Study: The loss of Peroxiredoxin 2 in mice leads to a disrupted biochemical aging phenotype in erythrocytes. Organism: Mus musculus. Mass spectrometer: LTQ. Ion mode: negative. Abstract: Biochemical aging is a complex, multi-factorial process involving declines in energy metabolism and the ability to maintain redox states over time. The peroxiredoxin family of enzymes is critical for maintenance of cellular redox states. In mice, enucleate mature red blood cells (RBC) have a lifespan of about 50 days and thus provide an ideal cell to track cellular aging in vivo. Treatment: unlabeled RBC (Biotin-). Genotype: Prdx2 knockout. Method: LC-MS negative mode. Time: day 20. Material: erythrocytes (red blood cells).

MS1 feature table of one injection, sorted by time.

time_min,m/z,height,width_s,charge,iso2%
6.85,300.3,2.3e3,13,-,-
6.86,372.6,2.0e3,10,-,-
6.86,280.4,1.4e3,13,-,-
6.88,316.8,2.4e3,5,-,-
6.88,244.2,1.8e3,10,-,-
6.88,287.2,1.7e3,11,-,-
6.89,247.0,1.7e3,26,-,-
6.90,372.7,2.6e3,13,-,-
6.90,273.1,1.6e3,4,-,-
6.90,295.1,1.4e3,8,-,-
6.93,204.1,1.7e3,2,-,-
6.93,272.4,1.4e3,8,-,-
6.95,250.3,1.4e3,18,-,-
6.95,270.3,2.1e3,4,-,-
6.97,350.4,1.7e3,8,-,-
6.98,365.3,1.7e3,2,-,-
6.98,372.9,1.9e3,4,-,-
6.99,268.6,1.9e3,2,-,-
6.99,275.0,1.6e3,8,-,-
7.01,329.2,1.8e3,5,-,-
7.03,294.8,1.7e3,3,-,-
7.03,333.1,1.6e3,3,-,-
7.03,216.3,1.5e3,3,-,-
7.04,273.0,1.5e3,11,-,-
7.04,363.3,1.4e3,10,-,-
7.05,226.2,2.1e3,5,-,-
7.05,316.7,1.9e3,5,-,-
7.15,316.5,2.0e3,15,-,-
7.18,313.1,1.3e3,3,-,-
7.20,330.8,1.5e3,10,-,-
7.21,258.5,2.1e3,3,-,-
7.21,326.9,1.5e3,4,-,-
7.24,222.3,1.8e3,3,-,-
7.25,351.1,1.4e3,13,-,-
7.26,266.9,1.6e3,3,-,-
7.33,328.7,1.6e3,5,-,-
7.34,274.5,1.7e3,4,-,-
7.34,408.9,1.7e3,2,-,-
7.35,295.1,1.6e3,21,-,-
7.36,223.3,1.9e3,1,-,-
